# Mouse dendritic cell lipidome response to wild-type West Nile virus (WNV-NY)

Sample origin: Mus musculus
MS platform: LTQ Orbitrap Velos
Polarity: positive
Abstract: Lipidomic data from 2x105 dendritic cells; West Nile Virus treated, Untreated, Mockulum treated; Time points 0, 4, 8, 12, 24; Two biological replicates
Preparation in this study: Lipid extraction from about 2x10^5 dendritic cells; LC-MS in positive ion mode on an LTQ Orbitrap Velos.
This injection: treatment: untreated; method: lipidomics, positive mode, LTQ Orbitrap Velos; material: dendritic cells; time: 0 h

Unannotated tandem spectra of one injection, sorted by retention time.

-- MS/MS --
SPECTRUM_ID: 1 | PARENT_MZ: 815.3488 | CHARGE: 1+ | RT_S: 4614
97.1027 = 0.04, 105.0087 = 0.03, 111.1183 = 0.04, 116.9691 = 0.31
125.0012 = 0.04, 184.0751 = 1.00, 185.0780 = 0.05, 195.0380 = 0.63
199.2133 = 0.03, 218.2140 = 0.03, 349.7138 = 0.03, 425.9770 = 0.03
450.8776 = 0.03, 565.7193 = 0.03, 690.4977 = 0.03, 690.5394 = 0.03
711.2116 = 0.03, 789.4484 = 0.04

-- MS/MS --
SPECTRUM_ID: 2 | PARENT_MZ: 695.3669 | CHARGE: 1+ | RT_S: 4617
147.9810 = 0.14, 233.2282 = 0.18, 298.2701 = 0.14, 309.2194 = 0.21
327.1039 = 0.15, 364.3693 = 0.16, 443.0325 = 0.21, 461.2540 = 0.13
527.7826 = 0.32, 551.6169 = 0.19, 559.5210 = 0.13, 569.6047 = 0.25
570.9675 = 0.14, 599.6050 = 0.23, 622.4365 = 0.37, 637.8245 = 0.27
638.5346 = 0.13, 639.4056 = 0.16, 659.4560 = 0.19, 677.5631 = 1.00
678.1986 = 0.15, 687.2376 = 0.14

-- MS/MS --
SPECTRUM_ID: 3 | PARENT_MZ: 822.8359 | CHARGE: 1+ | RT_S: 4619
325.3721 = 0.13, 339.4196 = 0.08, 353.3340 = 0.46, 367.4326 = 0.21
381.4034 = 0.60, 395.4464 = 0.23, 409.4235 = 0.63, 423.4790 = 0.62
437.4477 = 0.77, 451.4583 = 0.91, 465.5074 = 0.43, 479.5301 = 1.00
493.5417 = 0.33, 507.5691 = 0.82, 508.3303 = 0.04, 521.6101 = 0.14
523.5226 = 0.04, 535.6027 = 0.18, 549.5537 = 0.15, 551.5803 = 0.16
563.6595 = 0.04, 804.5223 = 0.04

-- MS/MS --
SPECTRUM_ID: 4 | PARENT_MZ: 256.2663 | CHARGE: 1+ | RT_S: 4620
83.1161 = 0.06, 121.1364 = 0.07, 137.0802 = 0.08, 139.0521 = 0.07
144.1750 = 0.13, 149.0951 = 0.08, 158.1703 = 0.12, 169.1481 = 0.07
180.0384 = 0.10, 195.1984 = 0.14, 196.1351 = 0.55, 197.1845 = 0.11
199.0131 = 0.07, 200.2274 = 0.23, 213.0439 = 0.06, 214.1664 = 0.13
215.1726 = 0.06, 221.2680 = 0.11, 224.2608 = 0.06, 225.2702 = 0.07
238.1915 = 1.00, 239.1527 = 0.31

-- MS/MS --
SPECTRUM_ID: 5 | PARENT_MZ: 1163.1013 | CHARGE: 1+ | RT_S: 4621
395.4338 = 0.02, 423.4376 = 0.06, 479.5363 = 0.07, 507.6107 = 0.04
721.7717 = 0.04, 749.8312 = 0.06, 763.8269 = 0.03, 777.7871 = 0.10
791.8289 = 0.02, 805.8446 = 0.07, 819.8621 = 0.02, 833.8802 = 0.05
847.8934 = 0.05, 861.9204 = 1.00, 862.9124 = 0.03, 875.8839 = 0.05
889.8894 = 0.77, 903.9530 = 0.03, 918.0098 = 0.11, 932.0149 = 0.05
959.8831 = 0.02, 1145.4263 = 0.03

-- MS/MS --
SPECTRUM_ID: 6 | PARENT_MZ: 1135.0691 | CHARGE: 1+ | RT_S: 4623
423.4330 = 0.02, 451.4930 = 0.03, 479.5808 = 0.01, 507.6094 = 0.03
665.7112 = 0.01, 693.9025 = 0.01, 721.7902 = 0.03, 749.7468 = 0.02
763.7743 = 0.02, 791.8245 = 0.02, 805.7642 = 0.02, 833.8417 = 0.94
834.6820 = 0.02, 847.9504 = 0.02, 861.8585 = 1.00, 862.8075 = 0.02
889.9198 = 0.35, 917.9927 = 0.05, 1009.1968 = 0.01, 1079.1630 = 0.01
1117.2329 = 0.03, 1118.4653 = 0.02

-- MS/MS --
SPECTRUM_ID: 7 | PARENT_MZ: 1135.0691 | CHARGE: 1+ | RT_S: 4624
423.4201 = 0.02, 479.5870 = 0.01, 493.5387 = 0.01, 535.8308 = 0.01
651.6324 = 0.01, 665.6304 = 0.02, 721.7688 = 0.03, 735.8607 = 0.02
749.7245 = 0.04, 777.7520 = 0.01, 833.8840 = 0.87, 834.8584 = 0.01
861.9064 = 1.00, 889.9744 = 0.27, 918.1261 = 0.02, 1079.0275 = 0.01
1117.4272 = 0.04

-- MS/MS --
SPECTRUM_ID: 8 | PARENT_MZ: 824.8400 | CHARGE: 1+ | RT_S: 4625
353.4020 = 0.16, 354.3804 = 0.19, 355.4316 = 0.16, 382.4008 = 0.33
383.4276 = 0.12, 410.4355 = 0.20, 411.4632 = 0.17, 424.5184 = 0.25
425.4623 = 0.14, 438.5044 = 0.17, 452.5433 = 0.50, 453.5475 = 0.18
480.5610 = 0.29, 494.6659 = 0.15, 508.6186 = 0.52, 509.6020 = 0.31
523.5214 = 0.15, 536.6698 = 0.18, 537.6290 = 0.41, 551.6354 = 1.00
579.5616 = 0.17, 807.4832 = 0.22

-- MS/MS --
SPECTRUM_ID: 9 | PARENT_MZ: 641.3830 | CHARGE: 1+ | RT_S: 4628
195.0145 = 1.00, 267.1394 = 0.19, 338.2177 = 0.07, 389.2984 = 0.23
394.9898 = 0.08, 398.4748 = 0.06, 427.2321 = 0.05, 447.3649 = 0.07
527.2616 = 0.06, 529.5478 = 0.06, 531.8907 = 0.07, 567.5632 = 0.08
571.8087 = 0.10, 581.4226 = 0.18, 584.3518 = 0.07, 585.6176 = 0.09
605.1852 = 0.08, 606.8685 = 0.11, 607.7166 = 0.13, 622.7626 = 0.15
623.6592 = 0.69, 624.3325 = 0.43

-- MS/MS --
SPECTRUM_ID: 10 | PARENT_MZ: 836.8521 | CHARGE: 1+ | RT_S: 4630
339.3168 = 0.05, 367.3902 = 0.19, 395.4254 = 0.33, 409.4355 = 0.07
423.4404 = 0.90, 424.0830 = 0.05, 437.5257 = 0.06, 451.4680 = 1.00
465.4948 = 0.08, 479.5591 = 0.66, 493.5587 = 0.11, 507.5548 = 0.36
521.6655 = 0.06, 535.6383 = 0.09, 537.6761 = 0.03, 549.7004 = 0.04
551.6683 = 0.02, 563.6616 = 0.11, 565.5303 = 0.04, 577.7313 = 0.03
801.9214 = 0.02, 819.9971 = 0.03

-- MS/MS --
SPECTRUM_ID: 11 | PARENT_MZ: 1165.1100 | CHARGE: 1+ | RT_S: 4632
423.5062 = 0.05, 424.4740 = 0.04, 452.4503 = 0.09, 453.4825 = 0.04
694.6865 = 0.03, 695.8490 = 0.05, 751.7003 = 0.06, 777.6292 = 0.03
779.5961 = 0.05, 807.9458 = 0.05, 834.5620 = 0.04, 861.8694 = 0.13
862.8500 = 0.79, 863.8986 = 1.00, 889.8927 = 0.08, 890.9547 = 0.52
891.9153 = 0.97, 919.9504 = 0.04, 1105.4762 = 0.07, 1146.3567 = 0.08
1147.1997 = 0.06, 1148.2307 = 0.04

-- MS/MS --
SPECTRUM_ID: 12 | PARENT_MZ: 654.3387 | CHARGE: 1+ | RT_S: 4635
311.3113 = 0.01, 395.4392 = 0.01, 535.5706 = 0.01, 594.5003 = 0.02
597.4626 = 0.01, 598.3062 = 0.06, 599.3524 = 0.02, 625.9275 = 0.02
635.6946 = 0.04, 637.3268 = 1.00, 638.4367 = 0.03, 644.9899 = 0.01
